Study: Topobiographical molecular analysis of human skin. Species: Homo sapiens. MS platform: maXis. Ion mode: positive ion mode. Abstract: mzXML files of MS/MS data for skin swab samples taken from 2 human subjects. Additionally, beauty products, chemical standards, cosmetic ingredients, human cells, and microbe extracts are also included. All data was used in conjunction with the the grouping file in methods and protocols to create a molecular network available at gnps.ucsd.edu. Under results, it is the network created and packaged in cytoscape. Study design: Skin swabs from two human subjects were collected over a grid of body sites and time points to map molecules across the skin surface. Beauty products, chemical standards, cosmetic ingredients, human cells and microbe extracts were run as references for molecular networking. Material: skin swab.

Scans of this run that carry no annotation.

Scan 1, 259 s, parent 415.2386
227.1284 = 1.000; 171.1012 = 0.435; 189.1107 = 0.397; 379.2383 = 0.298; 363.2505 = 0.267; 397.2256 = 0.244; 172.1071 = 0.214; 355.0691 = 0.206; 211.1356 = 0.191; 98.0993 = 0.183; 271.1507 = 0.183; 117.0691 = 0.176; 297.1985 = 0.176; 144.0908 = 0.168; 192.0392 = 0.168; 210.1488 = 0.168; 261.1108 = 0.168; 277.1981 = 0.168; 413.2325 = 0.168; 207.1363 = 0.160; 367.1090 = 0.160; 368.8977 = 0.160; 413.1457 = 0.160; 125.0939 = 0.153; 138.1045 = 0.153; 141.0971 = 0.153; 185.1184 = 0.153; 228.1285 = 0.153; 269.1019 = 0.153; 279.1711 = 0.153; 299.1519 = 0.153; 355.2227 = 0.153; 137.0900 = 0.145; 155.1094 = 0.145; 199.1458 = 0.145; 227.0626 = 0.145

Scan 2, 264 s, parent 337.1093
335.1831 = 1.000; 197.0417 = 0.903; 216.1134 = 0.774; 322.1566 = 0.742; 335.1274 = 0.710; 195.1402 = 0.677; 221.1165 = 0.645; 289.1615 = 0.645; 207.1422 = 0.613; 319.1483 = 0.419

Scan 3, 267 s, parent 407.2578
139.0493 = 1.000; 405.2449 = 0.584; 101.0593 = 0.400; 387.2537 = 0.384; 155.1045 = 0.369; 121.0399 = 0.354; 183.0711 = 0.354; 123.0440 = 0.338; 179.1301 = 0.338; 203.0733 = 0.338; 393.3431 = 0.338; 154.0170 = 0.323; 183.1060 = 0.323; 186.1180 = 0.308; 247.0844 = 0.308; 402.2929 = 0.308; 217.1448 = 0.292; 227.1376 = 0.292; 229.1496 = 0.292; 389.2366 = 0.246; 371.2384 = 0.231; 405.2152 = 0.215

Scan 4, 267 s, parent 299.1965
266.2472 = 1.000; 257.2465 = 0.720; 236.2353 = 0.170; 258.2507 = 0.146; 226.2113 = 0.108; 297.2348 = 0.108; 197.0500 = 0.105; 264.2390 = 0.102; 284.2543 = 0.102; 275.2581 = 0.097; 249.2280 = 0.084; 299.1929 = 0.078; 263.1603 = 0.073; 215.0974 = 0.070; 117.0713 = 0.067; 157.1241 = 0.067; 106.0612 = 0.065; 107.0783 = 0.065; 123.0661 = 0.065; 185.1482 = 0.065; 219.1401 = 0.065; 219.1901 = 0.065; 255.1845 = 0.065; 101.0553 = 0.062; 113.1001 = 0.062; 221.2406 = 0.062; 125.1326 = 0.059; 254.2484 = 0.059; 275.1101 = 0.059; 94.0694 = 0.057; 161.0914 = 0.057; 200.1910 = 0.057; 225.1195 = 0.057; 234.2286 = 0.057; 239.2399 = 0.057; 248.2386 = 0.057

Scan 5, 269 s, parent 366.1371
366.1393 = 1.000; 243.1688 = 0.292; 363.1621 = 0.219; 135.0447 = 0.190; 147.0775 = 0.182; 111.8435 = 0.168; 151.0729 = 0.168; 214.1364 = 0.168; 147.1172 = 0.146; 221.1165 = 0.146; 243.0973 = 0.146; 146.0425 = 0.139; 260.0349 = 0.139; 364.2239 = 0.131; 363.2508 = 0.110; 364.1830 = 0.110

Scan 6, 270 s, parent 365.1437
163.0739 = 1.000; 189.1312 = 0.862; 217.1111 = 0.862; 333.1685 = 0.862; 329.2103 = 0.793; 309.0745 = 0.759; 164.0751 = 0.724; 96.0894 = 0.690; 125.0947 = 0.690; 211.1386 = 0.690; 149.1170 = 0.655; 219.1283 = 0.655; 247.0845 = 0.655; 307.0889 = 0.655; 349.1971 = 0.655; 348.2523 = 0.552

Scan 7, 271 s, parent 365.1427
243.0920 = 1.000; 363.2544 = 0.617; 205.0926 = 0.532; 194.9790 = 0.489; 281.1744 = 0.489; 354.1818 = 0.489; 363.1732 = 0.489; 152.1009 = 0.468; 359.9372 = 0.468; 115.0835 = 0.447; 106.0357 = 0.426; 145.1021 = 0.426; 227.9262 = 0.426; 276.1663 = 0.426; 326.1546 = 0.426; 347.2084 = 0.426; 105.0329 = 0.404; 121.1044 = 0.404; 152.0788 = 0.404; 183.1065 = 0.404; 209.1585 = 0.404; 221.1134 = 0.404; 229.9959 = 0.404; 347.2455 = 0.404; 363.2134 = 0.404; 348.2496 = 0.277

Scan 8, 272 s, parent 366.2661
366.2624 = 1.000; 153.1300 = 0.294; 258.1115 = 0.294; 283.1247 = 0.282; 342.9281 = 0.282; 117.0734 = 0.271; 357.1777 = 0.271; 196.1328 = 0.259; 210.1178 = 0.259; 259.1474 = 0.259; 267.1519 = 0.259; 331.1899 = 0.259; 314.8156 = 0.247; 348.2551 = 0.247; 158.0792 = 0.235; 301.2912 = 0.235; 329.1957 = 0.235; 133.1016 = 0.224; 149.1291 = 0.224; 193.0786 = 0.224; 216.1133 = 0.224; 243.1033 = 0.224; 294.2139 = 0.224; 349.2574 = 0.176

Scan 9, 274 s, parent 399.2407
241.0464 = 1.000; 399.2360 = 0.902; 178.0584 = 0.878; 209.1068 = 0.732; 280.0754 = 0.708; 227.1315 = 0.659; 193.1180 = 0.634; 97.9891 = 0.610; 161.0989 = 0.610; 192.0916 = 0.610; 279.0482 = 0.610; 133.1012 = 0.585; 196.0549 = 0.561; 331.2044 = 0.561; 369.0942 = 0.561; 111.0773 = 0.537; 217.0466 = 0.537; 271.0600 = 0.537; 330.0837 = 0.537; 376.1348 = 0.537; 207.1449 = 0.512; 211.0692 = 0.512; 211.1303 = 0.512; 231.0646 = 0.512; 319.0948 = 0.512; 339.0549 = 0.512; 343.0312 = 0.512; 374.2593 = 0.512; 387.1116 = 0.512; 151.1364 = 0.488; 175.9301 = 0.488; 197.1086 = 0.488; 267.1260 = 0.488; 297.0649 = 0.488; 339.0806 = 0.488; 353.8677 = 0.488

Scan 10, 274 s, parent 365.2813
365.2769 = 1.000; 307.2708 = 0.220; 262.2112 = 0.193; 126.0506 = 0.040; 243.0982 = 0.031; 331.2108 = 0.030; 308.2747 = 0.028; 139.0101 = 0.025; 338.0782 = 0.025; 253.1558 = 0.024; 205.1525 = 0.023; 207.1403 = 0.023; 311.2402 = 0.023; 179.1274 = 0.022; 327.2327 = 0.022; 139.0500 = 0.021; 153.0906 = 0.021; 163.0732 = 0.021; 263.9348 = 0.021; 363.2111 = 0.021; 240.2293 = 0.021; 277.1484 = 0.021; 305.1999 = 0.021; 137.1342 = 0.020; 189.1654 = 0.020; 304.1068 = 0.020; 327.2687 = 0.020; 151.0899 = 0.019; 153.1251 = 0.019; 198.9916 = 0.019; 335.7317 = 0.019; 339.1611 = 0.019; 346.1793 = 0.019; 109.1039 = 0.018; 246.2070 = 0.018; 263.2156 = 0.018

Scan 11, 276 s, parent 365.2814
262.2142 = 1.000; 307.2717 = 0.729; 263.2192 = 0.407; 213.1104 = 0.330; 126.0520 = 0.313; 363.2103 = 0.305; 363.2579 = 0.296; 349.2666 = 0.263; 137.1017 = 0.229; 294.2207 = 0.220; 93.0463 = 0.203; 156.0717 = 0.203; 209.1240 = 0.203; 324.1292 = 0.195; 123.0394 = 0.186; 267.0480 = 0.186; 281.0945 = 0.186; 326.2840 = 0.186; 102.0551 = 0.178; 201.1626 = 0.178; 233.1686 = 0.178; 311.0980 = 0.178; 135.0815 = 0.169; 199.0589 = 0.169; 154.1255 = 0.161; 173.1302 = 0.161; 225.1523 = 0.161; 240.2392 = 0.161; 308.2683 = 0.161; 331.1574 = 0.161; 363.1728 = 0.144

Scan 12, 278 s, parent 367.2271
365.1356 = 1.000; 349.2093 = 0.134; 121.0398 = 0.067; 350.2047 = 0.063; 357.7041 = 0.057; 285.8545 = 0.055; 207.1479 = 0.053; 125.0969 = 0.051; 352.2242 = 0.051; 205.1554 = 0.049; 329.2067 = 0.049; 95.0438 = 0.047; 170.9373 = 0.045; 310.2676 = 0.045; 149.1316 = 0.043; 151.0753 = 0.043; 365.0513 = 0.043; 165.0621 = 0.041; 267.1586 = 0.041; 273.1976 = 0.041; 295.0843 = 0.041; 305.2556 = 0.041; 93.0464 = 0.039; 139.0524 = 0.039; 191.0899 = 0.039; 199.1460 = 0.039; 243.1067 = 0.039; 295.0501 = 0.039; 343.7424 = 0.039; 189.0873 = 0.037

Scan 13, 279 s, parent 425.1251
425.1190 = 1.000; 410.0966 = 0.146; 135.0770 = 0.049; 395.0703 = 0.048; 257.2484 = 0.035; 423.2647 = 0.035; 423.2254 = 0.033; 296.1815 = 0.032; 411.1028 = 0.028; 265.1638 = 0.026; 338.1551 = 0.024; 214.0636 = 0.023; 119.0197 = 0.022; 123.0463 = 0.022; 188.9632 = 0.022; 339.9635 = 0.022; 123.0793 = 0.021; 244.2643 = 0.021; 139.9918 = 0.020; 163.0712 = 0.020; 195.0957 = 0.020; 209.1471 = 0.020; 241.1577 = 0.020; 335.0583 = 0.020; 382.2868 = 0.020; 167.1093 = 0.019; 239.1424 = 0.019; 267.1603 = 0.019; 276.1631 = 0.019; 309.2039 = 0.019; 321.0584 = 0.019; 341.2404 = 0.019; 405.2303 = 0.019; 409.4062 = 0.019; 95.9647 = 0.018; 114.0918 = 0.018

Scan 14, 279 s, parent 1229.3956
425.1181 = 1.000; 827.2499 = 0.385; 395.0677 = 0.243; 828.2538 = 0.235; 426.1230 = 0.159; 410.1011 = 0.117; 427.1237 = 0.065; 829.2585 = 0.059; 396.0764 = 0.058; 443.1285 = 0.058; 763.1251 = 0.039; 377.0609 = 0.036; 163.1139 = 0.034; 411.1005 = 0.034; 1199.3445 = 0.034; 247.1407 = 0.033; 331.2588 = 0.033; 388.2417 = 0.033; 574.1230 = 0.033; 387.0635 = 0.031; 573.8038 = 0.031

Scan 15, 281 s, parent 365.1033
350.0694 = 1.000; 335.0493 = 0.585; 124.9835 = 0.472; 348.2524 = 0.472; 233.0757 = 0.453; 249.1733 = 0.453; 313.0684 = 0.453; 363.1800 = 0.453; 326.1979 = 0.415; 334.1309 = 0.396; 363.2545 = 0.396; 203.0733 = 0.377; 244.1369 = 0.377; 331.1901 = 0.377; 149.0199 = 0.358; 256.1636 = 0.358; 281.2179 = 0.358; 315.1967 = 0.358; 336.1801 = 0.358; 342.2548 = 0.358; 165.0740 = 0.321; 307.1501 = 0.302; 351.0765 = 0.283

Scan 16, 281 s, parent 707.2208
365.0981 = 1.000; 366.1039 = 0.220; 335.0537 = 0.152; 366.1377 = 0.115; 367.1003 = 0.078; 102.0671 = 0.061; 486.7663 = 0.057; 143.1082 = 0.052; 292.0287 = 0.052; 397.0703 = 0.052; 190.1155 = 0.048; 336.0621 = 0.048; 383.0996 = 0.048; 511.9099 = 0.048; 549.6418 = 0.048; 639.4000 = 0.048; 246.0449 = 0.046; 284.0623 = 0.046; 337.2052 = 0.046; 345.8910 = 0.046; 431.1366 = 0.046; 214.0868 = 0.043; 240.0937 = 0.043; 282.1889 = 0.043; 328.0317 = 0.043; 366.2297 = 0.043; 503.2695 = 0.043; 671.8094 = 0.043; 681.8799 = 0.043; 141.0735 = 0.041; 173.0963 = 0.041; 213.1134 = 0.041; 217.1551 = 0.041; 316.2813 = 0.041; 363.2112 = 0.041; 421.2370 = 0.041

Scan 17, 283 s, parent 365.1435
166.0982 = 1.000; 363.2173 = 0.893; 183.1383 = 0.786; 341.2278 = 0.786; 353.6769 = 0.786; 121.0388 = 0.750; 345.3217 = 0.714; 350.0632 = 0.714; 363.2604 = 0.714; 109.0956 = 0.679; 115.0558 = 0.679; 149.1315 = 0.679; 192.0971 = 0.679

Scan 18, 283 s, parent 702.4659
316.2838 = 1.000; 280.2606 = 0.239; 317.2907 = 0.154; 298.2705 = 0.121; 299.2787 = 0.104; 281.2487 = 0.083; 250.2603 = 0.071; 278.2494 = 0.069; 365.1587 = 0.069; 409.1595 = 0.060; 375.2215 = 0.058; 410.2312 = 0.056; 177.1108 = 0.050; 171.1036 = 0.048; 260.2375 = 0.048; 267.1227 = 0.048; 282.0319 = 0.048; 306.2080 = 0.048; 681.6046 = 0.048; 702.4638 = 0.048; 133.0672 = 0.046; 221.0720 = 0.046; 288.2903 = 0.046; 516.3185 = 0.046; 147.0822 = 0.044; 314.1316 = 0.044; 387.1895 = 0.044; 417.2312 = 0.044; 530.7844 = 0.044; 249.2360 = 0.042; 250.9905 = 0.042; 294.9749 = 0.042; 298.3101 = 0.042; 572.2617 = 0.042; 580.0977 = 0.042; 698.7360 = 0.042

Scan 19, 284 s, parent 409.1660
409.1611 = 1.000; 407.2435 = 0.182; 207.0906 = 0.089; 391.2285 = 0.089; 121.1022 = 0.082; 271.1508 = 0.082; 272.0486 = 0.082; 149.1339 = 0.079; 235.1655 = 0.075; 376.2273 = 0.075; 384.1431 = 0.075; 243.2151 = 0.072; 322.1064 = 0.072; 139.1086 = 0.068; 173.1119 = 0.068; 203.0563 = 0.068; 386.2385 = 0.068; 108.0867 = 0.065; 209.1116 = 0.065; 339.2160 = 0.065; 390.1203 = 0.065; 393.2602 = 0.065; 389.2364 = 0.045

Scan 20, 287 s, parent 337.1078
335.1737 = 1.000; 335.2182 = 0.813; 95.0476 = 0.563; 179.1061 = 0.563; 151.1143 = 0.500; 223.1312 = 0.500; 95.0864 = 0.479; 207.1406 = 0.479; 263.0764 = 0.438; 305.1617 = 0.438; 142.1215 = 0.417; 193.0517 = 0.417; 249.0885 = 0.417; 320.2892 = 0.417; 111.1192 = 0.396; 279.1545 = 0.396; 308.8927 = 0.396; 323.2278 = 0.396; 313.2036 = 0.354

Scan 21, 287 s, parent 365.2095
347.1993 = 1.000; 363.2076 = 0.574; 173.1324 = 0.426; 327.2039 = 0.408; 359.7788 = 0.408; 135.0792 = 0.389; 218.1669 = 0.389; 163.0808 = 0.370; 191.0679 = 0.370; 251.0535 = 0.370; 319.2049 = 0.370; 350.1971 = 0.370; 161.0762 = 0.352; 233.1503 = 0.352; 308.7215 = 0.352; 348.2000 = 0.241

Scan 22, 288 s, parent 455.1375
455.1313 = 1.000; 440.1097 = 0.163; 441.1104 = 0.068; 439.2679 = 0.051; 425.0810 = 0.042; 125.0947 = 0.037; 133.0673 = 0.034; 380.1789 = 0.033; 415.2074 = 0.033; 211.1271 = 0.031; 314.2022 = 0.030; 97.0624 = 0.028; 167.1067 = 0.028; 251.1607 = 0.028; 280.2219 = 0.028; 375.2024 = 0.028; 441.2974 = 0.028; 453.1059 = 0.025; 453.2313 = 0.024

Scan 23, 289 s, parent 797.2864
365.1334 = 1.000; 455.1301 = 0.437; 366.1411 = 0.290; 456.1344 = 0.114; 457.1334 = 0.078; 363.2192 = 0.070; 425.0865 = 0.070; 367.1414 = 0.059; 235.1503 = 0.057; 166.0572 = 0.051; 587.0811 = 0.051; 155.1020 = 0.049; 431.0745 = 0.049; 275.1958 = 0.047; 388.2416 = 0.047; 538.7104 = 0.047; 794.4263 = 0.047; 163.1037 = 0.044; 364.2652 = 0.044; 606.8558 = 0.044; 795.4689 = 0.044; 363.1759 = 0.042; 364.1805 = 0.042; 426.0867 = 0.042; 500.2233 = 0.042; 687.8371 = 0.042; 722.3021 = 0.042; 200.1431 = 0.040; 255.0796 = 0.040; 313.2196 = 0.040; 385.0594 = 0.040; 582.3600 = 0.040; 661.3225 = 0.040; 742.2996 = 0.040; 288.2880 = 0.038; 365.2542 = 0.038

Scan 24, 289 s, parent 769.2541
335.2185 = 1.000; 337.1034 = 0.718; 455.1327 = 0.458; 336.2221 = 0.308; 338.1072 = 0.197; 425.0817 = 0.173; 456.1309 = 0.129; 457.1320 = 0.129; 333.2018 = 0.111; 637.3452 = 0.085; 149.0174 = 0.076; 339.1157 = 0.076; 260.0635 = 0.073; 288.2871 = 0.067; 617.2833 = 0.067; 223.1402 = 0.065; 244.1275 = 0.065; 485.0395 = 0.065; 289.2933 = 0.062; 441.1259 = 0.062; 129.0682 = 0.059; 151.0753 = 0.059; 217.9350 = 0.059; 240.1213 = 0.059; 317.2101 = 0.059; 324.9601 = 0.059; 333.2991 = 0.059; 342.2069 = 0.059; 382.0651 = 0.059; 475.2766 = 0.059; 697.3125 = 0.059; 727.3174 = 0.059; 767.4683 = 0.059; 133.0993 = 0.056; 139.0383 = 0.056; 156.0990 = 0.056

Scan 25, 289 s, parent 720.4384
288.2880 = 1.000; 433.1478 = 0.919; 403.1015 = 0.475; 289.2892 = 0.216; 434.1552 = 0.209; 404.1049 = 0.110; 270.2779 = 0.099; 435.1538 = 0.084; 385.0861 = 0.062; 375.1057 = 0.052; 455.1279 = 0.043; 486.8013 = 0.043; 211.0259 = 0.039; 113.1001 = 0.036; 213.0437 = 0.036; 243.1500 = 0.036; 267.1877 = 0.036; 397.2365 = 0.035; 581.3577 = 0.035; 171.1400 = 0.033; 344.1404 = 0.033; 418.1251 = 0.033; 125.0946 = 0.032; 353.1724 = 0.032; 697.0762 = 0.032; 711.7399 = 0.032; 106.0872 = 0.030; 207.0562 = 0.030; 271.2789 = 0.030; 304.0964 = 0.030; 353.2172 = 0.030; 355.0446 = 0.030; 481.2114 = 0.030; 497.2706 = 0.030; 697.0395 = 0.030

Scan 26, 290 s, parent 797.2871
365.1358 = 1.000; 455.1302 = 0.365; 366.1389 = 0.285; 456.1343 = 0.153; 425.0835 = 0.117; 236.0199 = 0.095; 422.2900 = 0.091; 439.2487 = 0.091; 405.2249 = 0.088; 490.2021 = 0.088; 551.2087 = 0.088; 195.1011 = 0.084; 202.0404 = 0.084; 485.2451 = 0.084; 331.2151 = 0.080; 398.9738 = 0.080; 544.9902 = 0.080; 193.1179 = 0.077; 346.7972 = 0.077; 365.1991 = 0.077; 458.1526 = 0.077; 592.0869 = 0.077; 712.3868 = 0.077; 763.7397 = 0.077; 267.0966 = 0.073; 269.0986 = 0.073; 346.1570 = 0.073; 399.2439 = 0.073; 457.1482 = 0.073; 520.3150 = 0.073; 132.0920 = 0.069; 197.1336 = 0.069; 349.1485 = 0.069; 445.2484 = 0.069; 492.2820 = 0.069; 681.2203 = 0.069

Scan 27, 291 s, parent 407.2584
121.0391 = 1.000; 389.2390 = 0.620; 390.2422 = 0.169; 257.0457 = 0.147; 347.2121 = 0.147; 127.1129 = 0.141; 227.0596 = 0.130; 359.2493 = 0.130; 93.0425 = 0.120; 147.1231 = 0.120; 215.0652 = 0.120; 335.0981 = 0.120; 361.1754 = 0.120; 387.2276 = 0.120; 131.0817 = 0.114; 139.0500 = 0.114; 144.0979 = 0.114; 151.1168 = 0.114; 152.0690 = 0.114; 285.1422 = 0.114; 405.2170 = 0.114; 405.3512 = 0.114; 367.1471 = 0.109; 386.2439 = 0.109; 388.2611 = 0.109; 161.1519 = 0.103; 254.1564 = 0.103; 286.1536 = 0.103; 381.0320 = 0.103; 101.0598 = 0.098; 111.0452 = 0.076; 405.2620 = 0.071

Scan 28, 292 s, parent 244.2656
244.2628 = 1.000; 153.0955 = 0.099; 226.2591 = 0.078; 210.0652 = 0.075; 113.0622 = 0.072; 201.1231 = 0.072; 242.2779 = 0.072; 169.0940 = 0.068; 158.9611 = 0.065; 227.2514 = 0.065

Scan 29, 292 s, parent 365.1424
243.1313 = 1.000; 173.0910 = 0.958; 342.2436 = 0.958; 363.1642 = 0.958; 205.1211 = 0.917; 251.0912 = 0.875; 341.2292 = 0.875; 125.0968 = 0.834; 167.0732 = 0.834; 221.0720 = 0.834; 153.0857 = 0.792; 220.1300 = 0.792; 313.9272 = 0.792

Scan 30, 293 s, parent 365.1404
110.0680 = 1.000; 247.1280 = 0.348; 105.0634 = 0.333; 135.1115 = 0.333; 149.1314 = 0.333; 313.1667 = 0.333; 226.0839 = 0.303; 273.1415 = 0.303; 320.2642 = 0.303; 363.2000 = 0.303; 179.1326 = 0.288; 156.0757 = 0.258
